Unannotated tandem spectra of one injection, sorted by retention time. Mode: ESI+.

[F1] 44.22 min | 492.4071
433.4413 | 52; 446.8924 | 49; 447.6749 | 203; 448.3538 | 999; 475.4573 | 129

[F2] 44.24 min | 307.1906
71.0484 | 109; 83.1069 | 42; 85.0316 | 320; 99.1127 | 144; 141.1501 | 211; 148.9445 | 999; 166.9808 | 756; 195.1028 | 33; 222.9911 | 34; 289.1254 | 302

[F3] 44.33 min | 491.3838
123.0590 | 83; 195.0579 | 70; 261.2848 | 66; 285.0218 | 73; 375.2806 | 65; 427.4664 | 120; 433.3799 | 103; 445.4193 | 64; 446.3589 | 137; 447.3320 | 104; 472.5077 | 112; 473.4399 | 999; 474.3656 | 284; 482.8271 | 259

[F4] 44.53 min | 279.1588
149.0152 | 385; 166.9433 | 178; 172.0126 | 79; 204.1902 | 120; 204.9898 | 999; 219.1855 | 101; 220.1277 | 50; 221.1278 | 43; 233.2499 | 44; 235.0419 | 48; 237.1407 | 58; 243.2955 | 81; 261.1230 | 510; 262.1695 | 97

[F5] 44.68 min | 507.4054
405.4004 | 75; 423.4619 | 119; 429.4683 | 146; 448.4712 | 136; 461.4364 | 70; 462.5551 | 78; 472.4553 | 129; 477.4378 | 73; 489.4198 | 947; 490.3729 | 249; 495.3855 | 86; 498.3106 | 70; 499.2823 | 152; 507.4039 | 999

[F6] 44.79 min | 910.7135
282.9628 | 215; 284.9611 | 224; 517.1448 | 148; 531.5254 | 187; 628.0103 | 195; 628.8972 | 292; 648.6223 | 441; 649.6611 | 944; 650.7085 | 999; 665.6959 | 160; 667.5340 | 157; 823.5169 | 356; 826.0109 | 150; 893.8665 | 278

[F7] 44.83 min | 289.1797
88.0463 | 177; 105.0495 | 180; 106.0496 | 243; 175.0927 | 108; 189.1997 | 169; 207.0062 | 122; 227.1248 | 149; 228.0826 | 153; 229.2057 | 299; 231.2925 | 153; 233.1325 | 126; 246.2487 | 129; 271.2252 | 999; 272.3298 | 377

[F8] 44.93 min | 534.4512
247.2066 | 154; 263.2274 | 190; 372.3499 | 192; 391.4288 | 178; 447.4826 | 480; 452.9601 | 293; 465.4851 | 154; 471.3592 | 147; 476.4266 | 206; 501.7693 | 227; 515.9203 | 279; 516.5916 | 999; 517.5320 | 989; 526.0186 | 224

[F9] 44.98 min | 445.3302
83.0519 | 86; 85.0689 | 110; 99.0499 | 127; 139.0175 | 759; 141.0242 | 569; 287.0865 | 625; 289.2090 | 780; 305.1145 | 133; 307.2173 | 518; 427.3333 | 714; 428.3552 | 210; 429.0563 | 999; 437.0470 | 135; 445.3353 | 475

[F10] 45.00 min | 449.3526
95.9163 | 39; 102.0331 | 33; 149.0233 | 999; 150.0266 | 783; 151.0278 | 284; 165.9548 | 36; 173.9430 | 40; 174.9145 | 41; 193.8608 | 43; 195.9362 | 37; 263.1291 | 43; 341.3604 | 38; 438.3240 | 41

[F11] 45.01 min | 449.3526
85.0482 | 399; 86.0491 | 179; 99.0637 | 257; 100.0395 | 143; 141.0741 | 999; 142.0908 | 822; 143.0876 | 159; 289.1545 | 355; 290.1567 | 735; 291.1488 | 741; 307.1664 | 205; 308.2095 | 714; 309.2032 | 901; 431.4272 | 102

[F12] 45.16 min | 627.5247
187.1244 | 54; 269.2219 | 85; 270.2161 | 52; 314.3928 | 198; 339.3391 | 375; 340.2924 | 999; 341.3656 | 733; 344.3260 | 41; 345.3253 | 56; 469.4141 | 155; 569.4968 | 50; 609.5262 | 133; 610.4014 | 77; 611.3072 | 49

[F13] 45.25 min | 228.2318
102.0811 | 89; 108.0608 | 104; 114.0988 | 91; 122.1550 | 116; 128.1156 | 430; 129.0574 | 188; 129.9960 | 143; 168.1321 | 243; 186.1008 | 123; 187.0274 | 105; 193.2137 | 327; 210.1905 | 999; 211.1290 | 709; 212.0412 | 196

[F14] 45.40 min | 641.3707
275.1667 | 55; 387.3618 | 57; 437.2188 | 56; 469.5424 | 195; 471.3473 | 55; 501.2386 | 56; 517.5424 | 999; 581.4219 | 82; 583.5786 | 111; 585.3451 | 82; 596.9501 | 85; 605.7371 | 67; 623.5264 | 234; 624.5062 | 261

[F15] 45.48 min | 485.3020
177.2269 | 146; 223.1515 | 131; 330.2476 | 112; 344.2703 | 103; 387.2509 | 99; 393.2785 | 86; 400.3434 | 111; 425.0832 | 164; 426.3661 | 121; 427.4061 | 171; 439.3918 | 89; 441.3875 | 151; 467.3668 | 999; 468.3587 | 510

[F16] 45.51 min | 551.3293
469.4010 | 999; 495.3533 | 67; 533.5385 | 54

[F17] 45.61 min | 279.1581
141.1114 | 36; 148.9926 | 397; 151.1393 | 54; 167.0939 | 126; 172.1008 | 54; 204.0849 | 77; 205.0322 | 999; 219.1103 | 38; 237.2138 | 58; 243.1388 | 83; 261.3205 | 247

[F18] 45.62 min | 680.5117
184.0732 | 999; 185.0768 | 280; 186.0775 | 136

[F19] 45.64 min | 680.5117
184.0209 | 999; 185.0004 | 327; 186.0516 | 164; 663.4457 | 38

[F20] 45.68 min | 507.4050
224.9571 | 102; 253.2063 | 83; 285.2404 | 95; 353.3192 | 67; 372.8375 | 48; 415.0029 | 119; 447.5273 | 181; 448.4241 | 162; 450.0455 | 95; 461.5214 | 109; 471.3158 | 147; 477.3822 | 103; 489.5291 | 999; 490.3996 | 241

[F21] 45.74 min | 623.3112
153.0903 | 42; 249.2344 | 50; 267.2166 | 732; 322.0157 | 445; 367.2571 | 34; 469.3244 | 34; 563.4670 | 51; 567.4341 | 65; 604.6578 | 93; 605.7827 | 707; 606.3900 | 999

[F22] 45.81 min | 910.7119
431.1675 | 386; 647.7068 | 308; 648.7686 | 340; 649.7142 | 407; 650.6511 | 397; 651.7194 | 999; 700.6751 | 509; 728.6888 | 338; 735.3433 | 310; 750.3205 | 259; 791.6888 | 523; 821.3808 | 263; 852.8327 | 323; 892.5283 | 752

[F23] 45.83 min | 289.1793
105.0361 | 121; 107.1300 | 160; 188.9580 | 117; 201.2119 | 116; 205.0702 | 199; 229.2845 | 219; 231.0459 | 88; 243.1364 | 237; 244.1768 | 266; 247.2512 | 102; 248.2360 | 88; 271.3034 | 999; 272.2528 | 211; 273.1994 | 290

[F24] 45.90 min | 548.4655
237.2591 | 92; 290.0925 | 83; 332.1890 | 81; 348.3073 | 84; 380.3219 | 156; 393.7748 | 136; 449.5137 | 124; 489.4303 | 116; 503.3476 | 112; 505.3807 | 162; 507.5891 | 76; 530.6239 | 999; 531.4529 | 548; 540.1958 | 310

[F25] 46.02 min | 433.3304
85.0792 | 235; 99.0359 | 154; 126.9713 | 610; 141.0518 | 623; 148.9150 | 544; 275.1096 | 999; 289.0888 | 989; 293.1576 | 207; 307.1954 | 242; 313.3559 | 64; 320.8928 | 281; 322.9159 | 239; 415.3395 | 273; 416.3571 | 128

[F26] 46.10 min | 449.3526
85.0088 | 324; 86.1206 | 119; 99.0295 | 233; 100.0660 | 126; 141.0679 | 858; 142.0627 | 710; 143.0606 | 180; 289.1697 | 475; 290.1960 | 875; 291.1823 | 999; 307.2154 | 67; 308.2336 | 236; 309.2150 | 251; 431.4792 | 51

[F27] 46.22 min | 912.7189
286.9901 | 999; 370.3033 | 84; 651.6108 | 143; 652.6291 | 269; 700.6696 | 157; 793.4527 | 701; 794.2463 | 134; 825.5309 | 167; 826.6031 | 130; 827.4766 | 138; 853.5082 | 92; 880.9143 | 90; 894.4012 | 87; 895.7085 | 148

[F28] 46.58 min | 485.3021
289.0758 | 89; 307.3639 | 85; 327.9056 | 68; 359.2662 | 145; 365.3941 | 117; 369.0954 | 73; 421.3858 | 73; 425.3952 | 142; 427.2853 | 75; 429.3430 | 83; 441.4153 | 110; 449.4815 | 131; 467.5005 | 999; 468.4572 | 615

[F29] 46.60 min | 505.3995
319.3592 | 291; 339.4031 | 141; 343.1463 | 160; 407.4049 | 190; 416.3069 | 348; 421.1034 | 111; 445.4957 | 112; 449.4128 | 123; 460.4990 | 190; 469.6633 | 185; 470.6992 | 310; 487.3540 | 999; 488.3957 | 364; 496.9803 | 308

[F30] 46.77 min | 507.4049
111.0960 | 39; 225.0015 | 49; 239.0124 | 38; 240.9767 | 45; 253.0527 | 68; 309.1752 | 71; 447.3502 | 111; 448.3574 | 65; 449.4009 | 71; 462.4309 | 397; 471.5525 | 117; 489.4687 | 999; 490.3689 | 310; 495.3359 | 48

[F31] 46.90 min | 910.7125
283.0137 | 589; 285.2002 | 96; 628.5453 | 250; 650.5589 | 999; 651.6279 | 353; 748.3727 | 103; 793.5964 | 156; 813.5143 | 71; 823.6209 | 83; 824.8037 | 115; 825.6194 | 121; 826.5741 | 185; 880.3046 | 70; 893.6257 | 191

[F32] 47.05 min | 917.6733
103.0991 | 51; 131.9086 | 52; 283.0190 | 142; 286.9904 | 999; 304.9978 | 58; 334.2555 | 52; 463.2197 | 97; 469.3299 | 207; 470.3322 | 349; 471.3353 | 233; 610.5724 | 50; 656.7728 | 65; 684.3284 | 53; 809.4085 | 58

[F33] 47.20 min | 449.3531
109.1023 | 43; 142.9399 | 42; 149.0234 | 999; 150.0267 | 816; 150.0498 | 39; 151.0281 | 310; 152.1858 | 38; 154.0560 | 36; 217.8177 | 51; 220.0132 | 42; 449.3540 | 124

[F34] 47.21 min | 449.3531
84.9909 | 208; 86.0291 | 89; 99.0106 | 184; 100.0195 | 97; 141.0178 | 658; 142.0505 | 578; 143.0676 | 113; 148.9430 | 65; 289.1290 | 392; 290.1295 | 903; 291.1100 | 999; 308.1988 | 156; 309.1336 | 181; 431.4063 | 111

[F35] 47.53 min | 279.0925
109.1026 | 44; 139.1658 | 45; 148.9779 | 431; 151.1313 | 38; 167.0264 | 393; 191.1806 | 48; 204.1000 | 43; 205.0489 | 999; 234.1908 | 42; 235.1619 | 107; 237.1718 | 31; 243.2635 | 124; 261.2040 | 534; 262.1867 | 65

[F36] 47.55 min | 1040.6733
390.2179 | 52; 518.6268 | 47; 536.6079 | 375; 554.6387 | 102; 698.5621 | 53; 771.6204 | 78; 819.7100 | 85; 855.7508 | 64; 857.6528 | 48; 860.7810 | 142; 878.5414 | 109; 918.5153 | 93; 1002.7117 | 51; 1022.7501 | 999

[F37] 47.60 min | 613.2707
239.1728 | 386; 327.2594 | 366; 339.9763 | 210; 594.6077 | 49; 596.1468 | 999

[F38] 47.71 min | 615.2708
239.2917 | 230; 241.2394 | 62; 327.3449 | 152; 328.3664 | 169; 329.3820 | 43; 340.1001 | 40; 341.1588 | 33; 342.0439 | 117; 596.4622 | 38; 597.0933 | 77; 598.1777 | 999

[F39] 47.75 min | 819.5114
124.9374 | 110; 142.9481 | 57; 176.9923 | 57; 198.9741 | 36; 339.2879 | 18; 463.2194 | 505; 481.2295 | 577; 537.2557 | 53; 819.5117 | 999

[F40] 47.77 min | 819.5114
463.2676 | 999; 464.3558 | 122; 481.3054 | 131; 634.6987 | 48; 801.6503 | 80

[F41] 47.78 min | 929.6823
131.9464 | 56; 136.1359 | 54; 204.8093 | 54; 212.0398 | 51; 229.1361 | 54; 276.9919 | 56; 286.9902 | 786; 291.3388 | 60; 469.3278 | 790; 483.3443 | 999; 497.9829 | 53; 591.8484 | 56; 606.4712 | 67; 613.0782 | 67

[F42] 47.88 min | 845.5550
461.4697 | 125; 505.3941 | 270; 585.6160 | 999; 660.7650 | 129; 771.8574 | 37; 827.7304 | 92

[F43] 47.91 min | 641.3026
469.3998 | 133; 483.5108 | 121; 517.5540 | 389; 519.7527 | 113; 521.6811 | 178; 567.4789 | 173; 581.3708 | 209; 582.4722 | 114; 583.5399 | 186; 585.5274 | 330; 596.8110 | 173; 605.6458 | 186; 623.4729 | 999; 624.5600 | 784

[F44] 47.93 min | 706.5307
184.0168 | 999; 185.0116 | 280; 186.0683 | 87; 688.6078 | 41

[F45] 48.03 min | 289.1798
105.9955 | 425; 137.0886 | 182; 189.0851 | 208; 203.1728 | 156; 213.0427 | 209; 215.1829 | 314; 228.9791 | 573; 229.9501 | 399; 232.0959 | 172; 243.1377 | 244; 248.2895 | 148; 271.2890 | 999; 272.2753 | 380; 273.1737 | 423

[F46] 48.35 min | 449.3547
85.0114 | 221; 99.0970 | 170; 100.0186 | 99; 141.0486 | 771; 142.0636 | 573; 142.9997 | 121; 148.9636 | 143; 149.9224 | 135; 289.0720 | 467; 290.1530 | 950; 291.1278 | 999; 308.1889 | 254; 309.2857 | 280; 431.4488 | 365

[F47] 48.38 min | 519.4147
254.1885 | 58; 263.3068 | 115; 267.1754 | 62; 415.8405 | 59; 459.5155 | 139; 461.5226 | 128; 465.0329 | 129; 477.5720 | 91; 483.5553 | 57; 491.4798 | 102; 501.4257 | 999; 502.4212 | 310; 503.3901 | 123; 511.0699 | 172

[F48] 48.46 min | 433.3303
85.0277 | 283; 99.0266 | 135; 127.0550 | 655; 141.0454 | 752; 148.9985 | 166; 275.2682 | 901; 289.1368 | 999; 293.1578 | 309; 307.2644 | 331; 320.9453 | 260; 322.9365 | 252; 397.4477 | 54; 415.3618 | 255; 416.4186 | 95

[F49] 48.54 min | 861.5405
282.9826 | 999; 283.9745 | 238; 284.9964 | 230; 518.6522 | 98; 519.6071 | 243; 537.6329 | 278; 577.5041 | 78; 578.5746 | 128; 579.5678 | 357; 599.6431 | 69; 600.5576 | 111; 601.5589 | 361; 699.6516 | 163; 776.6494 | 97

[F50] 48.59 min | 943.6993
159.8906 | 34; 188.9520 | 40; 275.0872 | 34; 286.9908 | 122; 292.3029 | 50; 299.9922 | 40; 436.6671 | 36; 483.3443 | 999; 631.1573 | 40; 683.4135 | 153; 731.3687 | 33; 755.2618 | 34; 804.5363 | 46; 818.4416 | 43

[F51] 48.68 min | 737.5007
184.1137 | 353; 477.3931 | 301; 579.3631 | 204; 596.5824 | 781; 607.5496 | 369; 639.7798 | 765; 663.3357 | 269; 677.5622 | 369; 678.4956 | 280; 679.6969 | 304; 681.0558 | 206; 691.6099 | 228; 719.6829 | 999; 720.5808 | 242

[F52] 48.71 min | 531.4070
111.0481 | 99; 167.0523 | 43; 185.1425 | 36; 273.1037 | 471; 291.1285 | 314; 345.1905 | 999; 512.4608 | 40; 513.4014 | 629

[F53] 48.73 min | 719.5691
183.9716 | 999; 701.6056 | 240

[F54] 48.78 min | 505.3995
179.0505 | 98; 233.2559 | 85; 239.2128 | 77; 281.0996 | 112; 299.0184 | 80; 351.2656 | 84; 393.0501 | 127; 429.2452 | 113; 445.3468 | 98; 447.4041 | 115; 469.4907 | 92; 487.4382 | 999; 488.2289 | 171; 497.1353 | 183

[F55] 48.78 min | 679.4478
184.0732 | 471; 185.0768 | 72; 439.2023 | 203; 455.1971 | 90; 493.2497 | 72; 495.2654 | 265; 511.2607 | 999; 549.3134 | 95; 551.3270 | 95; 567.3232 | 681; 605.3743 | 61; 623.3857 | 153; 661.4390 | 43

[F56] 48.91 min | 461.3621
83.0878 | 53; 85.0400 | 262; 99.0400 | 287; 113.0561 | 65; 141.0334 | 658; 148.9504 | 72; 155.0898 | 552; 289.1034 | 999; 303.1070 | 805; 307.2016 | 294; 321.1918 | 236

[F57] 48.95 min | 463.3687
99.0291 | 390; 141.0403 | 832; 142.0850 | 569; 155.0572 | 742; 156.0602 | 552; 290.1262 | 999; 291.1445 | 947; 303.2618 | 374; 304.1716 | 793; 305.1295 | 957; 309.1159 | 383; 323.1922 | 441; 351.1089 | 837; 445.3378 | 756

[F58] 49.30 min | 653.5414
145.0240 | 331; 170.9897 | 389; 201.1190 | 346; 203.0461 | 344; 241.2038 | 247; 265.1683 | 263; 341.2972 | 635; 342.2923 | 753; 343.3215 | 999; 371.4094 | 327; 529.5369 | 371; 593.4910 | 272; 635.7127 | 667; 636.6158 | 469

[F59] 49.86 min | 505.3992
149.1302 | 107; 179.0857 | 63; 340.9995 | 77; 347.3727 | 99; 381.4253 | 52; 404.0172 | 150; 447.4453 | 109; 460.4055 | 99; 463.7200 | 58; 469.3616 | 93; 487.5154 | 999; 488.4473 | 249; 489.7029 | 79; 497.1586 | 269

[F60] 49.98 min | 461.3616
85.0561 | 280; 99.0377 | 323; 113.0594 | 76; 141.0558 | 670; 148.9732 | 157; 155.0795 | 525; 289.1171 | 999; 303.2118 | 869; 307.2046 | 254; 321.2068 | 184; 443.4048 | 80

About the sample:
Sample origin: Homo sapiens
Instrument: LTQ Orbitrap Velos
Sample: material: Calu-3 2B4 cells; treatment: MERS-CoV delta35 mutant infection; method: lipidomics, positive mode; time: 0 hours
Title: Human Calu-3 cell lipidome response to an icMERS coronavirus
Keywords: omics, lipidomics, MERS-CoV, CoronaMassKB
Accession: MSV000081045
